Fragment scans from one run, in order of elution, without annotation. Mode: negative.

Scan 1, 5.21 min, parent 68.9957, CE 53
    (50.0135, 778)
    (51.1479, 999)
    (56.4785, 805)
    (61.8593, 855)
    (62.7831, 819)

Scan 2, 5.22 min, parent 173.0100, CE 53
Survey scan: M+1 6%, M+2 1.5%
    (52.9347, 497)
    (61.0158, 506)
    (85.0306, 659)
    (86.0335, 999)
    (91.9944, 577)
    (120.0960, 492)

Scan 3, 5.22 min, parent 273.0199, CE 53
    (68.9959, 999)
    (89.0249, 308)
    (91.9920, 586)
    (112.9870, 331)
    (175.0916, 237)
    (268.0578, 224)

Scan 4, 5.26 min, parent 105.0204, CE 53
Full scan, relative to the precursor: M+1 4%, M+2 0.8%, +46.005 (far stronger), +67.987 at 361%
    (59.0138, 148)
    (72.9934, 340)
    (75.0090, 322)
    (91.9926, 27)
    (105.0205, 999)

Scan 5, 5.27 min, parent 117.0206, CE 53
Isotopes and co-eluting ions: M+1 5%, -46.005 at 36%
    (53.0311, 39)
    (57.9074, 32)
    (73.0297, 999)
    (80.0361, 36)
    (91.9915, 176)
    (95.9473, 33)
    (99.0100, 83)
    (109.8636, 39)
    (117.0209, 224)

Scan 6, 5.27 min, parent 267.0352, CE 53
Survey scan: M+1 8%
    (65.0969, 424)
    (71.0140, 999)
    (115.0056, 696)
    (133.0164, 617)
    (152.0907, 406)

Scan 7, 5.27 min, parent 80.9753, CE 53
    (60.5138, 874)
    (62.1471, 950)
    (77.9529, 999)

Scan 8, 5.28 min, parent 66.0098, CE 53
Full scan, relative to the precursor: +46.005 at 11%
    (60.1823, 16)
    (62.5607, 16)
    (66.0098, 999)

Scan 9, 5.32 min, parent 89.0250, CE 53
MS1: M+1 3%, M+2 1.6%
    (71.0139, 26)
    (82.8690, 9)
    (87.0093, 19)
    (89.0251, 999)

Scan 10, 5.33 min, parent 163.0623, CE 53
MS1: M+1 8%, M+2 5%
    (71.0140, 985)
    (91.9882, 413)
    (91.9934, 999)
    (152.1035, 495)

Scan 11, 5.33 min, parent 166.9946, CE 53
    (67.8172, 239)
    (68.9959, 999)
    (69.8583, 214)
    (77.4706, 259)
    (89.6450, 239)
    (107.4966, 258)
    (112.7280, 210)
    (135.9171, 247)
    (140.8919, 289)
    (143.6189, 238)

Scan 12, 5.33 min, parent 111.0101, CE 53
    (54.0372, 792)
    (61.9561, 963)
    (68.0616, 883)
    (105.8933, 999)

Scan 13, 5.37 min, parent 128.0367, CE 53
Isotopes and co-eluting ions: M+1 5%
    (52.2748, 119)
    (53.2590, 115)
    (64.1232, 143)
    (71.2476, 120)
    (73.5049, 121)
    (76.1594, 138)
    (128.0367, 999)

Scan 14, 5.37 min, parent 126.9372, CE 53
    (50.2228, 101)
    (66.4407, 122)
    (82.9466, 999)
    (84.1901, 146)
    (110.1437, 134)

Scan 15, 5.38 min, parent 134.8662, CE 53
    (65.0146, 271)
    (66.0099, 113)
    (71.0142, 431)
    (72.0590, 125)
    (73.0183, 182)
    (89.0251, 338)
    (91.9910, 158)
    (92.0263, 676)
    (117.0098, 482)
    (134.8668, 999)

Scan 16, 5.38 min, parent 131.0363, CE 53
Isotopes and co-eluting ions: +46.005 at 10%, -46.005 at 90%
    (50.0638, 959)
    (52.5839, 869)
    (53.1267, 822)
    (61.5783, 902)
    (68.6035, 939)
    (78.4225, 913)
    (84.9462, 999)

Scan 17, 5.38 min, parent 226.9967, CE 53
    (55.0684, 642)
    (55.3258, 696)
    (60.1412, 846)
    (63.7219, 999)
    (74.3401, 853)
    (116.5174, 927)
    (123.6035, 890)
    (151.3042, 959)
    (172.4153, 878)

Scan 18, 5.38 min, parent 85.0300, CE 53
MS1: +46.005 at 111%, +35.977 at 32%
    (59.4578, 927)
    (67.2558, 999)
    (67.7632, 998)
    (79.5734, 896)

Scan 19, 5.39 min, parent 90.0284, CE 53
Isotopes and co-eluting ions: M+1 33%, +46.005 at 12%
    (54.3867, 272)
    (66.5571, 246)
    (66.8002, 254)
    (90.0285, 999)

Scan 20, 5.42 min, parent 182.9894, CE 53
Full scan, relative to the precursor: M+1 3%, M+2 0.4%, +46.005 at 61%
    (68.9958, 999)
    (112.9871, 237)

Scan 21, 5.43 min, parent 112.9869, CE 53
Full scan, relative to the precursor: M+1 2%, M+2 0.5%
    (68.9958, 999)
    (112.9870, 42)

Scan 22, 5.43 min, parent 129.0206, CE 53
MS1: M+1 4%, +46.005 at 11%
    (51.9040, 105)
    (84.9439, 368)
    (85.0301, 999)
    (129.0208, 112)

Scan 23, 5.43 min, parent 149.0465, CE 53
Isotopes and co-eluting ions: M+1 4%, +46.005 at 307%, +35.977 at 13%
    (56.1158, 296)
    (59.0138, 999)
    (61.9672, 345)
    (62.5044, 334)
    (71.0141, 358)
    (77.3749, 344)
    (112.6112, 297)
    (116.5878, 325)

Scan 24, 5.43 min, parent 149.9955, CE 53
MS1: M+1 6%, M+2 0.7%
    (65.9987, 231)
    (71.0500, 100)
    (100.0861, 124)
    (108.0215, 999)
    (132.0883, 115)

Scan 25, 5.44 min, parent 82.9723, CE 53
    (60.4027, 741)
    (60.4825, 730)
    (67.2495, 999)

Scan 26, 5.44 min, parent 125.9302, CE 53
    (50.9794, 372)
    (70.0733, 411)
    (91.9894, 686)
    (125.9305, 999)

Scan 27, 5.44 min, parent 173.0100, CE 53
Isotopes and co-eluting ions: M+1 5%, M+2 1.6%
    (56.7438, 919)
    (69.0163, 644)
    (70.1221, 665)
    (88.8450, 759)
    (91.9915, 999)
    (102.4702, 720)
    (113.2100, 737)
    (119.4930, 745)
    (161.7401, 850)
    (163.9931, 860)

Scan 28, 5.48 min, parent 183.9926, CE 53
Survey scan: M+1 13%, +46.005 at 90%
    (68.9958, 999)
    (69.9993, 376)
    (91.9921, 219)
    (112.9872, 97)
    (113.9904, 214)
    (156.8041, 45)

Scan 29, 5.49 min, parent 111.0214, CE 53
    (57.6110, 719)
    (66.4063, 792)
    (66.8887, 673)
    (72.5144, 766)
    (75.6139, 719)
    (78.9644, 780)
    (90.1815, 737)
    (91.9919, 999)
    (94.3520, 717)
    (99.7941, 776)

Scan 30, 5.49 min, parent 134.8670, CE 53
    (59.9800, 129)
    (65.0144, 134)
    (66.0099, 218)
    (71.0141, 179)
    (73.0184, 270)
    (89.0254, 402)
    (92.0263, 805)
    (117.0095, 293)
    (121.0169, 133)
    (134.8665, 999)

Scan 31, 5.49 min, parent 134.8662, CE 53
    (58.8882, 137)
    (65.0146, 401)
    (71.0142, 246)
    (89.0253, 386)
    (91.9909, 253)
    (92.0266, 727)
    (96.1210, 171)
    (117.0098, 520)
    (134.8672, 999)

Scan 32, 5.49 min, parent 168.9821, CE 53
    (66.0883, 145)
    (89.0255, 219)
    (96.9609, 999)
    (104.4998, 143)
    (149.3129, 157)
    (166.5735, 166)

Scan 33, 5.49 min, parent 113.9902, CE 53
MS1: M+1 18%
    (60.4411, 474)
    (68.9958, 658)
    (69.9994, 999)
    (91.9915, 549)
    (96.5054, 637)
    (109.3745, 544)

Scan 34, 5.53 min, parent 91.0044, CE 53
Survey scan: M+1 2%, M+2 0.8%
    (65.9013, 997)
    (68.7310, 999)
    (83.7658, 879)
    (86.7403, 868)

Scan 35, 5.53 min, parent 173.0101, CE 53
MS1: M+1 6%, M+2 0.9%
    (78.0975, 87)
    (85.0302, 999)
    (111.0098, 118)
    (129.0211, 208)

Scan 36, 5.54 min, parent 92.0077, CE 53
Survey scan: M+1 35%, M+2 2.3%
    (65.0693, 999)
    (66.9782, 947)
    (68.9985, 890)

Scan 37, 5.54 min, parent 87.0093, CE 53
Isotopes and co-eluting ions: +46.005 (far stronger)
    (52.7918, 999)
    (55.7954, 899)
    (58.5742, 981)
    (62.6562, 991)
    (73.4073, 999)

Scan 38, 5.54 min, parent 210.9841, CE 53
    (53.9600, 691)
    (91.9898, 999)
    (106.9231, 765)
    (150.1414, 853)

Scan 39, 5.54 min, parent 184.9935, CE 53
    (52.8997, 213)
    (68.9959, 999)
    (72.0420, 273)
    (174.9891, 309)
    (180.0404, 280)

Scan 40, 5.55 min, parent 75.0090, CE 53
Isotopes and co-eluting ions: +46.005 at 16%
    (52.4400, 264)
    (53.0314, 283)
    (61.2381, 298)
    (62.2644, 302)
    (67.6400, 359)
    (70.3573, 293)
    (75.0091, 999)

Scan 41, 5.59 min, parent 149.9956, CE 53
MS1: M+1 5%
    (54.1346, 205)
    (55.2160, 171)
    (59.6443, 219)
    (63.3431, 184)
    (91.9934, 851)
    (106.0061, 537)
    (107.5211, 227)
    (149.9959, 999)

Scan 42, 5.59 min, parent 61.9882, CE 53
    (61.9884, 999)

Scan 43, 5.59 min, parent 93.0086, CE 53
    (65.0146, 496)
    (76.8631, 302)
    (93.0104, 999)

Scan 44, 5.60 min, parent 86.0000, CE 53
    (55.5640, 74)
    (60.2943, 90)
    (60.3209, 88)
    (64.4935, 88)
    (65.3103, 90)
    (86.0002, 999)

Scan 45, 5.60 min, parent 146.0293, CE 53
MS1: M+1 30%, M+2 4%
    (51.3310, 199)
    (61.6361, 213)
    (74.4871, 214)
    (81.0868, 244)
    (91.9932, 999)
    (112.3896, 234)

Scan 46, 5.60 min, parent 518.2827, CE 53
    (70.0629, 80)
    (79.9579, 152)
    (81.9536, 660)
    (83.9529, 70)
    (83.9578, 106)
    (90.1087, 92)
    (91.9921, 396)
    (109.8648, 81)
    (338.7249, 89)
    (518.2876, 999)

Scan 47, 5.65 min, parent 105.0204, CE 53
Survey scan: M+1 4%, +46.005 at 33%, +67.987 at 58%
    (59.0138, 129)
    (72.9934, 321)
    (74.8796, 44)
    (75.0091, 285)
    (105.0206, 999)

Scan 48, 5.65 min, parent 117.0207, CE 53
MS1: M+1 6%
    (73.0298, 999)
    (99.0097, 107)
    (109.2925, 54)
    (117.0208, 306)

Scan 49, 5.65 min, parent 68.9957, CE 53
    (53.8744, 730)
    (56.0408, 868)
    (61.8171, 902)
    (63.0487, 856)
    (63.2223, 999)
    (63.6932, 968)

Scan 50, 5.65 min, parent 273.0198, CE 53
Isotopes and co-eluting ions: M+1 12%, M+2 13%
    (52.2360, 462)
    (62.6003, 442)
    (62.6642, 468)
    (68.9959, 999)

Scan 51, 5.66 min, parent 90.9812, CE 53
    (66.7813, 929)
    (72.8791, 999)
    (88.8701, 859)

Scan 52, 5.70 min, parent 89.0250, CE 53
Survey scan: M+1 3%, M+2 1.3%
    (61.9974, 13)
    (71.0141, 43)
    (87.0092, 26)
    (89.0251, 999)

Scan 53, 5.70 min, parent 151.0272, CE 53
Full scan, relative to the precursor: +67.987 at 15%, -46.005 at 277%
    (59.1683, 257)
    (60.1029, 293)
    (69.7117, 323)
    (108.0217, 784)
    (118.6511, 298)
    (121.7636, 351)
    (139.5877, 332)
    (144.8832, 391)
    (151.0274, 999)

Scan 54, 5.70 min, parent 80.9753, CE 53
    (71.1408, 999)

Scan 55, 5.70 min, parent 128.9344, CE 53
    (81.6081, 194)
    (84.9438, 411)
    (91.9920, 999)
    (92.5025, 189)
    (94.1722, 179)
    (98.3241, 189)
    (101.7465, 213)

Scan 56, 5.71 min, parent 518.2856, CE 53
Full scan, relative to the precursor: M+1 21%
    (79.9579, 217)
    (81.9537, 631)
    (81.9619, 83)
    (82.9615, 114)
    (83.9578, 85)
    (108.9786, 76)
    (126.0053, 70)
    (206.8864, 78)
    (435.2477, 79)
    (518.2883, 999)

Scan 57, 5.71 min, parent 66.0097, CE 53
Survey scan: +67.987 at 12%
    (51.9228, 30)
    (52.8552, 25)
    (61.8215, 33)
    (62.4930, 28)
    (66.0098, 999)

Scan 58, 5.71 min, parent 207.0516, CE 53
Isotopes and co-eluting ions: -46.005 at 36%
    (61.0491, 437)
    (66.9040, 404)
    (91.9908, 999)
    (128.0275, 579)
    (160.9293, 490)

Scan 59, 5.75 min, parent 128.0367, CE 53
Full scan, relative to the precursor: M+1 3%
    (62.0876, 122)
    (62.6064, 134)
    (66.8720, 145)
    (67.1399, 114)
    (73.5356, 155)
    (91.9895, 640)
    (116.7629, 173)
    (128.0367, 999)

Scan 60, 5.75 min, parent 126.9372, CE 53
    (71.2222, 279)
    (82.9469, 999)
    (107.7917, 272)

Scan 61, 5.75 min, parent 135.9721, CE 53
    (66.5294, 221)
    (69.6341, 219)
    (71.3321, 223)
    (76.6445, 214)
    (81.4073, 215)
    (91.9920, 999)
    (103.1518, 252)
    (120.5584, 202)
    (135.9729, 515)

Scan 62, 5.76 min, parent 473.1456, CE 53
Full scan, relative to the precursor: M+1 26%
    (91.9902, 999)
    (126.8867, 623)
    (226.1164, 647)
    (227.7748, 595)
    (369.3636, 736)
    (473.1484, 827)

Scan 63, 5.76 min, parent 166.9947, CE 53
    (60.0272, 262)
    (68.9958, 454)
    (77.0862, 333)
    (81.9947, 307)
    (91.9874, 537)
    (91.9936, 999)

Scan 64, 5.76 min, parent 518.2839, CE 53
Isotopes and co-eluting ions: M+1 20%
    (79.9579, 202)
    (81.9537, 615)
    (81.9621, 84)
    (82.9616, 146)
    (83.9583, 83)
    (91.9916, 132)
    (176.0288, 74)
    (231.0104, 83)
    (518.2878, 999)

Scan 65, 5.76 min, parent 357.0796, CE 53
    (64.8986, 415)
    (74.8760, 398)
    (91.9897, 999)
    (111.1127, 400)
    (147.9732, 480)
    (182.1754, 528)

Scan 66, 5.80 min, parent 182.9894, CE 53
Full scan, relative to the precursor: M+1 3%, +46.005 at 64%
    (68.9959, 999)
    (112.9871, 244)

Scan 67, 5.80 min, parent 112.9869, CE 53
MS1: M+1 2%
    (55.9757, 11)
    (68.9958, 999)
    (71.8029, 18)
    (103.5040, 14)
    (112.9870, 48)

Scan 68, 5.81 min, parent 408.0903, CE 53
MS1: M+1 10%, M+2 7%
    (135.0612, 772)
    (368.6905, 767)
    (398.8825, 769)
    (408.0900, 999)

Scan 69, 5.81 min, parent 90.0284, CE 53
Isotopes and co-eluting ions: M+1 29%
    (50.6058, 469)
    (52.0467, 496)
    (52.2642, 525)
    (61.1869, 511)
    (70.2076, 523)
    (79.3338, 575)
    (90.0287, 999)

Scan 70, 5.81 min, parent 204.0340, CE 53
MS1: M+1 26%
    (59.9656, 165)
    (74.0641, 193)
    (91.9905, 999)
    (91.9954, 224)

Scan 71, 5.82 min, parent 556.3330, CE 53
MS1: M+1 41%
    (57.0137, 122)
    (79.9577, 862)
    (91.9923, 493)
    (109.9095, 133)
    (221.0397, 148)
    (364.3370, 143)
    (556.3330, 999)

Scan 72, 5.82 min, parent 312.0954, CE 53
    (50.5770, 321)
    (51.5582, 274)
    (61.1234, 333)
    (75.4656, 394)
    (77.1702, 299)
    (78.5103, 289)
    (83.9934, 358)
    (91.9924, 999)
    (111.1250, 371)

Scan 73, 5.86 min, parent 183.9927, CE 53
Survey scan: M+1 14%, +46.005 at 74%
    (60.8892, 65)
    (68.9959, 999)
    (69.9993, 529)
    (91.9887, 231)
    (112.9865, 85)
    (113.9902, 140)
    (143.1877, 89)
    (163.9014, 83)

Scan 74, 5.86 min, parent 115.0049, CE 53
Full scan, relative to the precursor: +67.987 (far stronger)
    (57.4201, 288)
    (60.5351, 298)
    (66.1167, 337)
    (71.0141, 577)
    (88.0201, 323)
    (91.9910, 999)

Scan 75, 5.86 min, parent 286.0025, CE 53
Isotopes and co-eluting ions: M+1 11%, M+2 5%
    (91.9900, 442)
    (118.0313, 390)
    (132.0471, 200)
    (134.0628, 186)
    (144.0470, 143)
    (147.0340, 352)
    (160.0420, 286)
    (162.0573, 999)
    (206.0467, 222)
    (286.0042, 187)

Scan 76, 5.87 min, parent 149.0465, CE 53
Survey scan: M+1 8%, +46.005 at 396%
    (54.9017, 456)
    (91.9912, 999)
    (119.0544, 475)
    (132.8983, 500)

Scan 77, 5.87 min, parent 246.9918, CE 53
    (52.4407, 130)
    (55.3727, 165)
    (58.5865, 163)
    (60.0949, 153)
    (62.8205, 179)
    (70.9464, 202)
    (77.4418, 160)
    (85.5330, 216)
    (123.0469, 999)

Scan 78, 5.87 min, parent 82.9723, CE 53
    (51.0837, 705)
    (60.9572, 999)
    (61.4397, 765)
    (79.9321, 896)

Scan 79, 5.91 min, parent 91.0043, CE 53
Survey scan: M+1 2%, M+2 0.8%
    (50.1907, 902)
    (68.7160, 999)

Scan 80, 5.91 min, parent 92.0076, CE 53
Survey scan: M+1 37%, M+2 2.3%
    (58.8887, 738)
    (70.0292, 999)

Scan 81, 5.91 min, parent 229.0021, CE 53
    (68.9959, 999)
    (79.9578, 25)
    (112.9871, 313)
    (182.9895, 77)

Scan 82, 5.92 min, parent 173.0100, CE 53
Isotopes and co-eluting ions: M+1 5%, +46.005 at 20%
    (91.9909, 999)
    (102.0507, 252)
    (120.9699, 202)
    (137.8952, 197)
    (151.8047, 186)

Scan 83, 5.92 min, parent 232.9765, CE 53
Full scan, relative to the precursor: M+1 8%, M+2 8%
    (63.9559, 76)
    (87.8850, 81)
    (91.9893, 151)
    (108.0230, 336)
    (109.0310, 999)
    (152.9500, 72)
    (153.0208, 173)

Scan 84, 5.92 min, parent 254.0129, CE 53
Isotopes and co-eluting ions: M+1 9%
    (51.0261, 171)
    (57.9862, 166)
    (61.9884, 999)
    (79.9578, 876)
    (91.9879, 361)
    (91.9938, 560)
    (130.0677, 603)
    (197.1120, 207)

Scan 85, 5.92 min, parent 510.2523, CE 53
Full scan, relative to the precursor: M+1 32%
    (79.9578, 999)
    (80.9659, 129)
    (91.9890, 153)
    (96.1197, 46)
    (106.9385, 45)
    (106.9823, 122)
    (124.0091, 104)
    (190.1672, 44)
    (390.9237, 45)
    (510.2542, 659)

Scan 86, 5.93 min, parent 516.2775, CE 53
    (79.9577, 464)
    (80.9657, 90)
    (81.9536, 587)
    (82.9615, 80)
    (91.9905, 171)
    (106.9819, 54)
    (124.0088, 46)
    (216.2462, 36)
    (281.2110, 41)
    (516.2847, 999)

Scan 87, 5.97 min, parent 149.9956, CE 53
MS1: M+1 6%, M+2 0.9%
    (91.9886, 941)
    (91.9948, 579)
    (106.0058, 450)
    (149.9961, 999)

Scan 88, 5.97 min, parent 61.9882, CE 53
    (61.9883, 999)

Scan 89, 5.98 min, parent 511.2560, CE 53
    (79.9578, 999)
    (80.9656, 117)
    (91.9928, 61)
    (124.0090, 111)
    (232.1023, 48)
    (243.1090, 58)
    (246.8627, 55)
    (454.1107, 60)
    (511.2567, 651)

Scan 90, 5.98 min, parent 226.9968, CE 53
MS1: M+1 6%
    (60.0589, 474)
    (91.9907, 999)
    (112.9895, 527)
    (124.1471, 487)
    (133.8453, 488)
    (136.1793, 571)
    (164.0717, 545)

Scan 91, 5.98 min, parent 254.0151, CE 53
    (55.0191, 55)
    (61.9883, 999)
    (70.0378, 57)
    (79.9577, 121)
    (91.9894, 119)
    (91.9943, 71)
    (229.1178, 79)

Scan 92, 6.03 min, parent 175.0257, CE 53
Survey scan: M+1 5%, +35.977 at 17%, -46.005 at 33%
    (68.7631, 218)
    (87.0096, 999)
    (89.0126, 220)
    (107.4803, 238)
    (110.2113, 335)
    (116.7124, 260)
    (175.0262, 408)

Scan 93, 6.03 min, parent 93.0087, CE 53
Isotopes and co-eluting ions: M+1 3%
    (64.0066, 418)
    (65.0145, 999)
    (65.9989, 410)
    (93.0103, 922)

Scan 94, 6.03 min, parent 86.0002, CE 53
    (80.8704, 99)
    (86.0002, 999)

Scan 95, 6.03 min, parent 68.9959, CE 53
    (51.0180, 946)
    (56.1665, 797)
    (57.0423, 999)

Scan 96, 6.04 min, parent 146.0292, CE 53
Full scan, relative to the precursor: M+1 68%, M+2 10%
    (54.0847, 856)
    (62.9063, 759)
    (63.9923, 933)
    (86.0340, 999)

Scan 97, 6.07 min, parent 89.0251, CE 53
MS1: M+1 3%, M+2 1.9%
    (71.0140, 32)
    (87.0095, 26)
    (89.0251, 999)

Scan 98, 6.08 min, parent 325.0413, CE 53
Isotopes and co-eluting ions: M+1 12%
    (71.0144, 915)
    (72.9938, 321)
    (79.9579, 326)
    (115.0056, 999)
    (124.1050, 309)
    (133.0164, 572)

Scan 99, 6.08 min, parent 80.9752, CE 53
    (57.8778, 999)

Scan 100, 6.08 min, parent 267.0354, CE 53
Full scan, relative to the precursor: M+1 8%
    (61.9883, 455)
    (71.0139, 999)
    (115.0050, 705)
    (133.0155, 727)
    (162.8702, 372)
    (245.2635, 362)

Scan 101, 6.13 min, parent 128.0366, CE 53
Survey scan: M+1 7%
    (55.0082, 102)
    (55.3368, 100)
    (58.2763, 101)
    (59.4923, 120)
    (59.9021, 100)
    (61.1947, 105)
    (84.8375, 122)
    (86.5061, 111)
    (96.3118, 120)
    (128.0370, 999)

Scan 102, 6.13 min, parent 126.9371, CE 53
    (82.9466, 999)
    (91.9909, 139)
    (102.8871, 170)

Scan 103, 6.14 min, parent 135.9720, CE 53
    (61.8968, 147)
    (80.9658, 277)
    (91.9917, 323)
    (113.0032, 188)
    (135.9725, 999)

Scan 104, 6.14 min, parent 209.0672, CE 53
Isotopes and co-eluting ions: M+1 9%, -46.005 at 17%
    (80.9657, 999)
    (86.7148, 380)
    (91.9939, 376)
    (116.8300, 327)
    (145.5240, 346)
    (155.1449, 349)
    (170.3568, 317)
    (189.6509, 314)

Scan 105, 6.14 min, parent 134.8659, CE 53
    (65.0147, 156)
    (71.0141, 325)
    (73.0183, 189)
    (89.0251, 341)
    (92.0261, 465)
    (117.0094, 390)
    (134.8670, 999)

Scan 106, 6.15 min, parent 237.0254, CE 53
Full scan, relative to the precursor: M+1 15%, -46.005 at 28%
    (71.0145, 642)
    (80.9658, 646)
    (91.9934, 999)
    (144.8807, 599)

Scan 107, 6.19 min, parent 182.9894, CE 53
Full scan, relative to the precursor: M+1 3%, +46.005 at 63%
    (68.9958, 999)
    (112.9871, 248)

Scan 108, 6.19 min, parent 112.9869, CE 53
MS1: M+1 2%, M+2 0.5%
    (68.9959, 999)
    (112.9869, 41)

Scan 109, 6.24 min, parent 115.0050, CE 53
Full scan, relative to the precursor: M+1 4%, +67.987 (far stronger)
    (51.5164, 330)
    (64.4448, 390)
    (68.7956, 423)
    (68.8090, 398)
    (71.0141, 999)
    (78.7370, 446)
    (91.9908, 867)

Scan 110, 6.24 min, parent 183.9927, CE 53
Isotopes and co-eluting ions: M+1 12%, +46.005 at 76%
    (54.9175, 45)
    (68.9958, 999)
    (69.9992, 431)
    (73.9079, 64)
    (91.9906, 128)
    (112.9870, 109)
    (113.9904, 224)

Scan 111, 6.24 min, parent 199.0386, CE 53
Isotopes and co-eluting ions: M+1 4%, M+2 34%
    (52.7147, 180)
    (56.1301, 183)
    (59.3607, 234)
    (91.9899, 999)
    (155.4459, 229)

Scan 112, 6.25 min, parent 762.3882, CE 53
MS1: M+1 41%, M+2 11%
    (79.9578, 999)
    (80.9657, 136)
    (91.9914, 49)
    (106.9826, 87)
    (124.0091, 46)
    (145.9150, 32)
    (157.1308, 26)
    (386.0907, 28)
    (514.2853, 524)
    (601.0013, 26)

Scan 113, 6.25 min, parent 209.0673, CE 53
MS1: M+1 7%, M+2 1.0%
    (76.1998, 645)
    (87.7986, 661)
    (91.9934, 999)
    (184.2660, 713)

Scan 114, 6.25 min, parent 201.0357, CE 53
    (73.0058, 328)
    (91.0931, 318)
    (91.9894, 999)
    (91.9947, 416)
    (139.8887, 332)

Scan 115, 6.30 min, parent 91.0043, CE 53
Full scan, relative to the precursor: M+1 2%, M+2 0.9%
    (51.9226, 810)
    (56.0698, 874)
    (61.9112, 837)
    (77.0813, 918)
    (80.0836, 999)
    (86.9951, 952)
    (87.8709, 901)

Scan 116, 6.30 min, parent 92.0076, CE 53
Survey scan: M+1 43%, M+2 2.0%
    (55.4119, 848)
    (64.9639, 941)
    (70.1976, 870)
    (82.6570, 999)

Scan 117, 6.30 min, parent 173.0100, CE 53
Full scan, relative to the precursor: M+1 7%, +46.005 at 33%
    (59.1255, 828)
    (62.3862, 750)
    (70.2809, 721)
    (74.2487, 717)
    (123.6308, 876)
    (131.6711, 999)

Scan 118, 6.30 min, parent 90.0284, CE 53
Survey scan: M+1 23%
    (90.0287, 999)

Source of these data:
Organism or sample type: Mus musculus
Mass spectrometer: Thermo Q Exactive Orbitrap
Run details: material: duodenum intestinal content; treatment: vehicle (saline); time: 4 h after injection; treatment group: Vehicle; chromatography: HILIC; Merck SeQuant ZIC-HILIC (150 x 2.1 mm, 5 µm); sample source: Intestinal content
Data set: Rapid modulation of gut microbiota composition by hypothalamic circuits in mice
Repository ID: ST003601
